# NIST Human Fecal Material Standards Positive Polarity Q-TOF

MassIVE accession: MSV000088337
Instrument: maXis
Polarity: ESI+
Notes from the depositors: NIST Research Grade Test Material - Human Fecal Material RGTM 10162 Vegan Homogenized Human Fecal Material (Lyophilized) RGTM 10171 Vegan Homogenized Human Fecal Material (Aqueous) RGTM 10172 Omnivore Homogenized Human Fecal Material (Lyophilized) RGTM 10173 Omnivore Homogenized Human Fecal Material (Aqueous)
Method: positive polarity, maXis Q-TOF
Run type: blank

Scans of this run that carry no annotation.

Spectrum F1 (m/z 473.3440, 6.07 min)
#1 200.9519:5
#2 473.3467:100

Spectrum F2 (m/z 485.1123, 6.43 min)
#1 90.9760:5
#2 485.1140:100

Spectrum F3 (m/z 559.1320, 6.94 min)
#1 200.9458:1
#2 216.9242:4
#3 218.9206:2
#4 226.9509:3
#5 559.1319:100

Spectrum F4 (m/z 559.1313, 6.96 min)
#1 90.9768:4
#2 158.9641:6
#3 216.9208:7
#4 218.9205:5
#5 226.9509:6
#6 352.8965:3
#7 559.1326:100

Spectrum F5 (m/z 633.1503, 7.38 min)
#1 158.9629:12
#2 200.9536:2
#3 226.8776:2
#4 226.9515:19
#5 237.1103:2
#6 294.8650:2
#7 362.8508:3
#8 633.1507:100

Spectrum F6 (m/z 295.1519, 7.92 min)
#1 90.9765:100
#2 158.9641:25
#3 179.0674:9
#4 184.8895:12
#5 195.0999:7
#6 226.9487:6
#7 235.0897:6
#8 237.1149:5
#9 295.1489:8

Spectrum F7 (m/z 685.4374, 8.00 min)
#1 216.9236:4
#2 226.9515:3
#3 345.2403:1
#4 364.8241:1
#5 683.5092:1
#6 683.6326:3
#7 685.4376:100

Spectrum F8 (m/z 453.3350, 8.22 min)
#1 184.8867:10
#2 184.9816:5
#3 187.0370:100
#4 188.0403:8
#5 295.1502:7
#6 453.3396:10

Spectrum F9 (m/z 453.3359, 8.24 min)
#1 90.9777:8
#2 184.8871:14
#3 187.0361:100
#4 188.0408:13
#5 451.2278:8
#6 453.3341:14

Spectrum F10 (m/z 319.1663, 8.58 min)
#1 107.0619:4
#2 184.8890:20
#3 213.1125:26
#4 237.1120:5
#5 278.1477:10
#6 302.1338:4
#7 319.1659:100

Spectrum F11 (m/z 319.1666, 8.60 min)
#1 184.8891:15
#2 213.1136:16
#3 237.1148:6
#4 238.1156:3
#5 319.1659:100
